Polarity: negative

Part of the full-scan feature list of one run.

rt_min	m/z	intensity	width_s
2.68	322.095	1.1e2	3
2.71	421.136	7.0e1	3
2.71	218.105	7.4e1	3
2.72	727.202	6.8e1	4
2.77	138.056	1.6e2	3
2.84	404.006	1.3e2	3
2.84	572.095	1.2e2	3
2.87	478.082	2.6e3	2
2.87	479.092	5.6e2	3
2.87	480.090	5.2e2	3
2.87	577.017	7.6e1	4
2.88	353.099	9.2e1	4
2.89	446.084	7.6e1	3
2.92	385.116	1.4e2	3
2.93	533.153	4.6e2	3
2.95	137.011	5.3e1	39
2.97	727.197	4.1e2	3
2.98	386.059	3.7e2	3
3.07	533.156	8.3e1	3
3.09	408.044	6.7e1	3
3.13	436.043	6.9e1	3
3.15	509.104	6.9e1	3
3.16	323.134	7.1e2	4
3.21	429.984	1.1e2	3
3.21	384.990	1.0e2	3
3.21	595.093	7.2e1	2
3.21	286.067	3.0e2	4
3.21	153.020	1.3e2	3
3.21	500.072	1.3e2	2
3.21	711.091	6.2e1	2
3.22	371.098	8.8e2	3
3.22	161.081	1.8e2	2
3.22	372.106	1.8e2	3
3.22	191.036	1.3e2	3
3.22	152.011	8.4e1	3
3.22	209.046	8.0e1	4
3.22	586.105	6.2e1	3
3.23	650.065	6.7e1	3
3.23	203.086	6.1e1	4
3.23	565.031	5.1e1	4
3.26	193.050	5.7e1	3
3.28	357.120	1.2e2	3
3.29	388.079	1.5e2	3
3.29	195.069	6.5e1	3
3.31	551.177	3.2e2	3
3.36	209.046	4.2e2	3
3.36	372.101	6.5e1	6
3.37	563.031	5.0e1	2
3.38	985.222	6.6e2	3
3.38	591.028	2.4e2	3
3.38	492.628	2.1e2	2
3.38	1039.131	1.1e2	2
3.38	1009.187	9.4e1	2
3.38	1007.212	8.3e1	3
3.38	1533.247	6.6e1	2
3.39	494.100	3.7e3	3
3.39	492.773	7.6e2	2
3.39	428.106	5.8e2	3
3.39	572.066	3.5e2	4
3.39	371.100	3.0e2	5
3.39	993.088	2.5e2	3
3.39	995.089	8.8e1	2
3.40	940.168	9.7e2	3
3.40	942.170	3.3e2	3
3.40	860.218	2.3e2	2
3.40	1442.160	1.4e2	2
3.40	1441.150	1.0e2	3
3.40	1444.160	9.6e1	2
3.40	290.988	9.4e1	3
3.40	390.073	5.1e1	2
3.41	448.050	3.0e3	3
3.41	447.690	7.8e2	2
3.41	815.161	5.6e2	3
3.41	895.121	4.4e2	3
3.41	450.054	3.5e2	3
3.41	447.554	3.5e2	2
3.41	948.032	3.0e2	3
3.41	527.017	2.4e2	3
3.41	817.165	1.4e2	3
3.41	919.092	1.0e2	3
3.41	259.015	7.5e1	4
3.41	248.852	7.1e1	4
3.42	388.079	3.1e2	5
3.42	479.049	2.2e2	4
3.42	445.040	5.9e1	3
3.42	545.975	1.5e2	4
3.43	451.054	2.9e2	6
3.43	417.109	2.8e2	3
3.43	452.065	4.9e1	4
3.44	223.059	9.4e2	2
3.44	771.238	2.0e2	2
3.44	224.066	1.3e2	3
3.44	537.198	8.4e1	4
3.44	531.049	7.4e1	3
3.45	385.117	3.8e2	3
3.45	530.033	9.9e1	3
3.53	389.082	1.2e2	3
3.53	390.078	7.7e1	5
3.54	446.118	2.6e2	3
3.54	247.063	1.5e2	3
